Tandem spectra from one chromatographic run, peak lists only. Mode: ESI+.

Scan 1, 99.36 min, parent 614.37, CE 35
strong (>30%): 597.30
medium (5-30%): 307.38 415.29 509.16 565.19 579.03 595.25 595.85 596.57
weak (<5%): 205.06 265.08 306.35 553.37 573.32

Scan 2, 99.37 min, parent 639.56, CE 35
strong (>30%): 282.31 389.22 406.87 594.61 621.53 622.55
medium (5-30%): 333.42 369.33 370.29 371.29 390.28 408.04 611.62 612.61

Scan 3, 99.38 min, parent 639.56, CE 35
strong (>30%): 282.27 333.30 391.31 595.58 622.45 623.53
medium (5-30%): 265.30 283.33 335.48 372.44 389.43 390.34 594.65 612.68

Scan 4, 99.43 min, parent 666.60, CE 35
strong (>30%): 649.39
medium (5-30%): 389.55 435.18 439.35 513.44 537.35 593.30 609.36 620.87 623.49 625.52 633.30 643.16 650.34

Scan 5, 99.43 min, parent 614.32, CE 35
strong (>30%): 596.71 597.41
medium (5-30%): 205.09 270.95 307.39 357.18 396.95 415.35 529.37 555.21 572.26 577.69 595.26 604.70

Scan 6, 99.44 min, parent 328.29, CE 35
strong (>30%): 282.24 310.24
medium (5-30%): 250.21 309.53
weak (<5%): 130.88 214.21 228.25 249.17 292.15 300.31 328.03

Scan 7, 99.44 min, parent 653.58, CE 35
strong (>30%): 383.26 384.30 401.24 636.61
medium (5-30%): 201.17 215.12 327.24 355.33 369.29 389.29 402.21 406.78 408.01 635.87

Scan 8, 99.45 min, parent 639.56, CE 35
strong (>30%): 282.23 283.29 595.62 623.46
medium (5-30%): 333.41 335.35 390.29 391.48 407.89 408.89 567.30 597.43 613.64 622.48

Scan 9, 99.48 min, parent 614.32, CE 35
strong (>30%): 596.58 597.42
medium (5-30%): 306.50 307.38 315.04 415.29 551.08 569.70 572.12 595.56
weak (<5%): 317.30 553.30 565.27 568.82

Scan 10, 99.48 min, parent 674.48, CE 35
strong (>30%): 490.92 584.84 655.64 656.58
medium (5-30%): 433.93 440.96 453.38 526.39 585.64 614.47 620.84 638.55 639.47 657.62

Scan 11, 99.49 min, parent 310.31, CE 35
strong (>30%): 275.25 293.35
medium (5-30%): 94.93 135.04 149.01 163.12 177.10 212.22 240.27 254.20 292.34
weak (<5%): 108.98 125.00 184.05

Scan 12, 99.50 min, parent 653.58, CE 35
strong (>30%): 383.36 384.32 401.17 636.59
medium (5-30%): 201.02 205.03 215.10 218.98 247.11 327.38 355.23 389.32 402.27 635.87

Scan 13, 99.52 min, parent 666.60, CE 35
strong (>30%): 599.59 610.28 630.87 634.56 648.16 648.99
medium (5-30%): 309.16 340.75 428.48 525.78 536.51 616.49 628.36 649.75

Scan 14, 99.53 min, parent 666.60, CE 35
strong (>30%): 621.60 648.88 649.53
medium (5-30%): 279.05 311.40 321.37 371.21 389.22 455.39 493.67 549.33 593.36 607.43 631.09

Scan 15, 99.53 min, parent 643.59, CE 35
strong (>30%): 335.48 625.36
medium (5-30%): 279.09 283.26 327.10 336.48 455.14 501.95 565.17 597.27 598.01 599.29 607.65 608.68

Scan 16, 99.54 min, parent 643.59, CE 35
strong (>30%): 335.52 586.47 598.21 603.17 608.09 609.52 625.70 626.47 627.42
medium (5-30%): 336.48 437.62 459.53 591.29 592.68

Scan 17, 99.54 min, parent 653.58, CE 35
strong (>30%): 383.34 384.35 389.09 401.32 636.58
medium (5-30%): 201.01 215.12 219.10 341.30 355.42 390.20 407.06 443.38 608.07

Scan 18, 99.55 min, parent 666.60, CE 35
strong (>30%): 606.66 648.49 649.49
medium (5-30%): 311.34 478.49 502.47 576.42 585.94 599.60 617.65 631.24 634.65 647.79 650.64

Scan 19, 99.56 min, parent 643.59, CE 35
strong (>30%): 335.44 625.49
medium (5-30%): 237.09 333.43 336.39 363.58 397.35 469.34 489.49 495.45 558.23 597.84 606.93 624.59

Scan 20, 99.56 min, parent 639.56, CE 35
strong (>30%): 389.25 406.96 611.62 621.50
medium (5-30%): 249.26 273.14 369.30 371.34 373.22 387.37 551.29 592.96 607.38 620.89

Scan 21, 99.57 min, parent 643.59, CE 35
strong (>30%): 335.30 336.32 608.39 626.14 627.26
medium (5-30%): 266.92 312.82 373.14 409.08 459.45 523.39 577.11 580.43 643.54

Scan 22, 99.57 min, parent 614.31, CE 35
strong (>30%): 596.50 597.34
medium (5-30%): 254.75 415.07 493.70 500.41 554.13 567.82 568.83 572.34 573.25 579.36 582.94 595.44

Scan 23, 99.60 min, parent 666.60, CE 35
strong (>30%): 648.51
medium (5-30%): 265.08 312.01 327.44 365.41 470.67 501.48 527.14 578.58 599.52 613.47 617.70 630.81 650.42

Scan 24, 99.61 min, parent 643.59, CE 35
strong (>30%): 335.41 625.52
medium (5-30%): 283.22 308.02 336.55 411.13 513.42 558.70 565.37 569.37 597.25 599.15 607.60 624.80

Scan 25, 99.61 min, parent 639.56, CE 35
strong (>30%): 371.32 389.32 406.90 611.59 621.54
medium (5-30%): 249.31 369.31 373.06 387.28 430.00 563.24 602.89 622.28
weak (<5%): 203.06

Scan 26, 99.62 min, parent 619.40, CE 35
strong (>30%): 409.32 437.38
medium (5-30%): 260.96 391.34 411.34 455.00 489.38 559.62 575.53 600.64 601.50 619.53
weak (<5%): 204.96 453.67

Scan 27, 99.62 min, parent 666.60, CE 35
strong (>30%): 650.56
medium (5-30%): 310.38 389.21 417.47 419.24 498.18 562.66 601.39 605.21 619.37 622.55 631.74 632.69 649.33

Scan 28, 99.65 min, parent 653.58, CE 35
strong (>30%): 383.34 389.28 401.27 634.98 635.60
medium (5-30%): 200.93 229.16 247.02 327.39 355.26 385.36 407.10 595.43 599.71

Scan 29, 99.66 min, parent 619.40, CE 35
strong (>30%): 437.32 601.37
medium (5-30%): 203.07 204.88 261.26 349.26 391.41 409.35 411.17 427.35 455.20 475.27 545.18 559.56

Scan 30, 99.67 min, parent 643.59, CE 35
strong (>30%): 335.50 336.59 608.13 626.28 627.36
medium (5-30%): 267.28 325.24 453.31 528.45 577.35 578.12 590.46 602.96 609.22

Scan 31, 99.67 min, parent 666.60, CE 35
strong (>30%): 650.42
medium (5-30%): 204.99 283.17 389.31 430.33 465.29 591.15 591.80 622.54 623.60 624.46 632.60 636.42 651.09

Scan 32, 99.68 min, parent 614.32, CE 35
strong (>30%): 307.39 415.10 595.44 596.37 597.33
medium (5-30%): 265.21 270.94 377.25 378.97 481.47 547.34 567.59 568.84 572.49

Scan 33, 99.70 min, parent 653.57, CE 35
strong (>30%): 383.38 635.48
medium (5-30%): 186.92 201.04 215.10 355.31 369.24 371.26 389.30 401.25 406.78 439.36 443.42 465.47

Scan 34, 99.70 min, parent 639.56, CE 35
strong (>30%): 282.37 389.31 594.64 621.59 622.52
medium (5-30%): 247.24 333.44 369.34 371.18 390.33 406.85 407.91 611.54 612.51

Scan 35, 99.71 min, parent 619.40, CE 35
strong (>30%): 409.25 437.43 600.96
medium (5-30%): 203.19 205.20 391.39 411.53 427.49 455.19 545.43 559.48 573.48 601.58 619.46

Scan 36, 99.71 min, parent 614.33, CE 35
strong (>30%): 596.65 597.49
medium (5-30%): 307.37 315.14 415.36 426.03 433.57 509.30 536.24 567.65 572.52 573.31 578.82 595.48

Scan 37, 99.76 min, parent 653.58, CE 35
strong (>30%): 383.33 635.47
medium (5-30%): 201.07 215.06 218.93 333.20 355.34 369.46 371.31 389.29 401.31 403.30 439.40 443.51

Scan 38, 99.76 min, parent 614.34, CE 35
strong (>30%): 596.66 597.38
medium (5-30%): 307.57 308.99 327.38 415.32 439.36 509.30 553.31 567.55 568.72 572.47 583.37 595.68

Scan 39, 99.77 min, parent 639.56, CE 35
strong (>30%): 282.26 389.36 390.39 407.07 594.59 621.47 622.46
medium (5-30%): 371.30 372.30 388.64 407.98 605.47 611.53 612.55

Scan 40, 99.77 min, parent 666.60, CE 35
strong (>30%): 622.67 650.56
medium (5-30%): 310.29 311.51 339.36 396.75 422.29 438.36 443.45 496.89 526.80 605.44 632.26 633.24

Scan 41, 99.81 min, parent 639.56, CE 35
strong (>30%): 282.21 389.22 594.73 621.57 622.52
medium (5-30%): 247.31 333.44 369.29 371.29 390.41 406.77 407.88 611.46 612.57

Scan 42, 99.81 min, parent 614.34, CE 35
strong (>30%): 596.64 597.44
medium (5-30%): 264.96 270.95 307.45 415.17 555.58 564.44 567.56 568.56 572.45 573.41 579.26 595.54

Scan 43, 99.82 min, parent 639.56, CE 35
strong (>30%): 282.26 333.46 389.28 391.17 408.92 595.69 622.51 623.54
medium (5-30%): 283.33 335.43 390.35 407.98 565.40 594.74

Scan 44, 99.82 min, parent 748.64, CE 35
strong (>30%): 702.10 730.36
medium (5-30%): 372.53 380.84 449.22 479.03 560.20 578.53 608.83 621.43 683.34 703.46 705.60 731.56

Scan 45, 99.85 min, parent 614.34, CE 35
strong (>30%): 415.23 595.37 596.60 597.50
medium (5-30%): 257.02 321.39 327.53 397.36 453.58 565.39 568.66 569.95 572.14 578.61

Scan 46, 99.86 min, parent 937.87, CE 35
strong (>30%): 417.13 435.06 449.05 533.39 863.52 903.52 919.45
medium (5-30%): 430.74 515.08 563.15 643.39 819.62 891.90 894.06

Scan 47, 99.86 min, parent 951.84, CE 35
strong (>30%): 935.83
medium (5-30%): 431.01 447.25 561.44 637.42 656.13 685.03 697.43 701.42 768.78 933.10
weak (<5%): 767.64 777.81 915.40

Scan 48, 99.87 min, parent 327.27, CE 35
strong (>30%): 282.24 310.22
medium (5-30%): 228.14 250.20 300.14 309.54
weak (<5%): 94.90 111.06 145.93 156.01 214.29 249.30 268.17 292.29

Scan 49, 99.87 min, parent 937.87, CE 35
strong (>30%): 417.24 431.10 432.06 433.26 878.75
medium (5-30%): 370.87 418.22 429.09 435.19 449.26 567.95 638.56 669.20 791.84

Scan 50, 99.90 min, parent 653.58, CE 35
strong (>30%): 201.06 215.09 371.31 383.36 384.39 389.28 401.27 635.71 636.52
medium (5-30%): 229.19 333.32 341.38 372.95 407.99

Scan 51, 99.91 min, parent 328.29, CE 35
strong (>30%): 282.21 310.25
medium (5-30%): 250.22 309.59
weak (<5%): 94.85 97.01 141.74 144.22 214.11 228.25 249.21 292.12 300.35 328.27

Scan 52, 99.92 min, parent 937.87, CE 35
strong (>30%): 417.20
medium (5-30%): 339.05 415.40 431.06 435.01 626.98 685.31 749.63 789.42 791.31 835.59 844.33 852.62 938.04

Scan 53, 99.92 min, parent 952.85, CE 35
strong (>30%): 935.92 936.81
medium (5-30%): 431.23 433.14 448.95 465.14 697.57 698.82 701.17 702.35 934.56
weak (<5%): 451.19 537.43 765.72

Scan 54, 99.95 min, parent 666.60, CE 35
strong (>30%): 648.30
medium (5-30%): 311.42 386.16 387.37 406.34 476.20 508.51 572.66 586.82 610.23 612.87 631.23 649.25 650.45

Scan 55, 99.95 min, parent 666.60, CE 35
strong (>30%): 649.53
medium (5-30%): 253.12 323.15 333.29 337.30 389.34 406.96 417.37 465.63 613.42 623.32 630.94 631.89 650.67

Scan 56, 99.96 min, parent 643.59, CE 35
strong (>30%): 335.42 625.26 625.99
medium (5-30%): 248.68 283.29 423.30 474.62 565.34 585.87 594.36 597.81 599.40 607.09 609.61

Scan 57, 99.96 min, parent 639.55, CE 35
strong (>30%): 389.23 406.88 621.43
medium (5-30%): 205.05 249.23 369.28 371.37 373.28 387.45 429.77 562.97 567.36 611.51
weak (<5%): 572.65

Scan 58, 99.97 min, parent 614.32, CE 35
strong (>30%): 596.60 597.37
medium (5-30%): 195.05 314.96 352.36 415.06 491.13 525.22 526.41 550.61 553.55 554.51 572.25 595.55

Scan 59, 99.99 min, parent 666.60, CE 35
strong (>30%): 649.55
medium (5-30%): 311.42 327.32 337.31 397.21 399.34 415.20 417.24 457.35 484.22 618.16 625.32 631.66 643.56

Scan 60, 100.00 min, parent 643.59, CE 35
strong (>30%): 335.50 336.39 625.47
medium (5-30%): 222.83 283.20 308.15 371.25 541.53 555.82 569.42 597.54 601.82 607.47 608.16

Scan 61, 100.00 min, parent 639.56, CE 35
strong (>30%): 389.38 407.02 611.57 621.46
medium (5-30%): 249.28 368.86 369.48 371.30 373.26 387.14 406.21 563.41 565.43 603.45

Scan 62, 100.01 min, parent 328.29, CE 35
strong (>30%): 282.22 310.32
medium (5-30%): 249.15 250.20 309.72
weak (<5%): 122.96 130.99 154.96 155.92 214.10 228.17 292.22 299.94 328.12

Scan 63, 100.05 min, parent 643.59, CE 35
strong (>30%): 335.47 625.38
medium (5-30%): 282.32 291.37 309.13 334.83 336.53 341.05 417.54 555.52 565.41 584.36 585.25 597.75

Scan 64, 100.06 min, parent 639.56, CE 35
strong (>30%): 389.42 406.84 611.56 621.50
medium (5-30%): 249.13 369.23 371.35 387.30 388.69 563.06 565.44
weak (<5%): 217.12 311.33 430.29

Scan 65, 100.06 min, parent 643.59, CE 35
strong (>30%): 335.51 336.43 357.24 459.33 608.02 608.92 625.53 626.49 627.32
medium (5-30%): 224.99 229.29 585.56 586.66 600.41

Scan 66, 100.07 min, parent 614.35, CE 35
strong (>30%): 597.21
medium (5-30%): 221.11 307.13 314.95 415.34 509.42 578.42 579.37 595.45 596.42
weak (<5%): 429.42 550.42 572.29 582.42

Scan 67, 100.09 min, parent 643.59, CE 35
strong (>30%): 335.45 336.54 626.56
medium (5-30%): 355.11 391.10 423.20 459.39 587.74 590.43 591.33 608.48 609.35 615.59 627.40

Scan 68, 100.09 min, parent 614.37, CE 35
strong (>30%): 597.20
medium (5-30%): 227.25 282.31 307.30 309.26 314.94 415.21 509.39 596.04
weak (<5%): 264.23 333.53 351.38 553.25 572.22

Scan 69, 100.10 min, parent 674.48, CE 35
strong (>30%): 655.96 656.59 657.56
medium (5-30%): 233.18 245.27 410.18 428.32 449.72 530.43 585.49 614.59 621.29 625.46 628.43

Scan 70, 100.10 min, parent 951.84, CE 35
strong (>30%): 935.95
medium (5-30%): 431.08 701.57 933.77 935.18
weak (<5%): 447.34 489.45 697.52 700.25 755.72 765.24 795.60 877.57 905.88

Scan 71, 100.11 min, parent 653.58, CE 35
strong (>30%): 383.32 384.23 401.33 635.64 636.54
medium (5-30%): 201.14 341.16 371.17 373.38 389.33 390.36 444.50 600.68 605.13

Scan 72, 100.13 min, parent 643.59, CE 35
strong (>30%): 335.62 336.43 459.23 608.26 626.30 627.31
medium (5-30%): 266.96 294.20 337.51 352.67 484.77 580.77 582.75 598.57

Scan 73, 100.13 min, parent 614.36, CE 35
strong (>30%): 597.32
medium (5-30%): 307.39 415.30 595.54 596.53
weak (<5%): 239.21 265.23 315.10 509.32 547.10 553.19 570.36 572.25 573.43

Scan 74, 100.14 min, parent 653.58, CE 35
strong (>30%): 383.31 635.61
medium (5-30%): 200.89 215.10 369.34 373.34 389.48 401.15 407.00 439.53 443.46 599.73 617.53 634.96

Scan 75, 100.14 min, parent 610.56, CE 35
strong (>30%): 283.31 355.19 575.70 592.45
medium (5-30%): 480.37 507.31 510.36 535.35 543.06 561.24 574.16 591.45 593.37 594.32

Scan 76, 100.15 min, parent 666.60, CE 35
strong (>30%): 632.15 650.44 651.36
medium (5-30%): 267.17 311.28 389.26 406.59 442.78 464.42 521.42 594.57 598.10 609.52 622.41

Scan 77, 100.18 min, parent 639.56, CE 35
strong (>30%): 282.22 389.32 390.29 406.82 594.66 611.53 621.50 622.52
medium (5-30%): 333.48 369.23 371.40 372.27 407.95 612.66

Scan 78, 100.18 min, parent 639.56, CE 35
strong (>30%): 282.23 283.28 390.29 595.70 622.36 623.50
medium (5-30%): 333.37 335.31 371.34 389.23 391.29 408.75 594.99 612.65

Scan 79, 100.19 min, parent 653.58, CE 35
strong (>30%): 383.18 635.53
medium (5-30%): 201.04 323.39 367.41 369.38 371.27 389.50 401.13 429.90 593.38 599.56 634.70 636.60

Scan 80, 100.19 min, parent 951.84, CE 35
strong (>30%): 935.95
medium (5-30%): 431.18 547.38 637.36 697.69 701.03 701.86 724.44 891.73 934.03 935.29 951.82
weak (<5%): 783.75 923.65

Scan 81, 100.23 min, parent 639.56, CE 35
strong (>30%): 282.29 371.33 389.10 406.89 594.68 621.52 622.53
medium (5-30%): 333.50 369.27 372.26 390.25 407.95 611.53 612.58

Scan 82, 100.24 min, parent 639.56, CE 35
strong (>30%): 282.48 283.38 333.42 371.33 595.59 613.58 622.60 623.61
medium (5-30%): 372.50 390.50 391.37 407.39 567.23 594.69

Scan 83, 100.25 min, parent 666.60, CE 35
strong (>30%): 650.56
medium (5-30%): 311.23 429.90 515.35 579.23 583.37 585.43 608.47 610.02 619.59 632.44 633.33 649.31 651.69

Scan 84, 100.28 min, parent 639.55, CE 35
strong (>30%): 282.34 371.23 389.29 390.33 407.08 594.72 611.52 612.66 621.53 622.50
medium (5-30%): 333.40 369.33 372.32 408.12

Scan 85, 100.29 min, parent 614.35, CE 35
strong (>30%): 597.22
medium (5-30%): 309.02 315.19 415.23 572.36 573.30 595.61
weak (<5%): 265.07 307.42 509.18 553.30 564.82 568.61 570.64

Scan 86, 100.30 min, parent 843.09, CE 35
strong (>30%): 339.07 447.36 479.48 694.37 764.49 767.01 796.76 805.48 806.96 824.73 825.75
medium (5-30%): 351.42 545.41 786.40

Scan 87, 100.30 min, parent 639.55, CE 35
strong (>30%): 333.44 389.49 390.32 391.24 595.72 612.59 613.57 622.60 623.52
medium (5-30%): 282.36 283.34 372.32 408.86 594.56

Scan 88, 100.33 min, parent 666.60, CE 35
strong (>30%): 649.45
medium (5-30%): 311.43 333.38 335.23 389.28 417.39 521.42 535.54 577.06 599.90 621.55 631.42 633.35 650.65

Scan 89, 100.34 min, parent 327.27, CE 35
strong (>30%): 282.26 310.24
medium (5-30%): 228.18 249.81
weak (<5%): 129.11 129.97 145.06 154.99 214.11 250.48 286.37 292.21 300.38 311.12

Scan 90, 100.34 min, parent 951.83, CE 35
strong (>30%): 935.85
medium (5-30%): 431.01 697.59 701.40 861.70 933.52 935.03
weak (<5%): 376.19 449.20 529.38 620.28 739.41 787.54 839.06

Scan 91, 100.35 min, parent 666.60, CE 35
strong (>30%): 650.53
medium (5-30%): 310.07 312.24 389.32 406.64 418.52 508.41 608.16 610.48 618.82 622.76 623.41 632.61 649.22

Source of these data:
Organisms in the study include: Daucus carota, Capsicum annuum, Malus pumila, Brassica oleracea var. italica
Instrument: LTQ-FT (Thermo Fisher Scientific)
Sample: tissue: fruit; isolate: KDRI2022_SE62_KP001; organism: Malus pumila
Title: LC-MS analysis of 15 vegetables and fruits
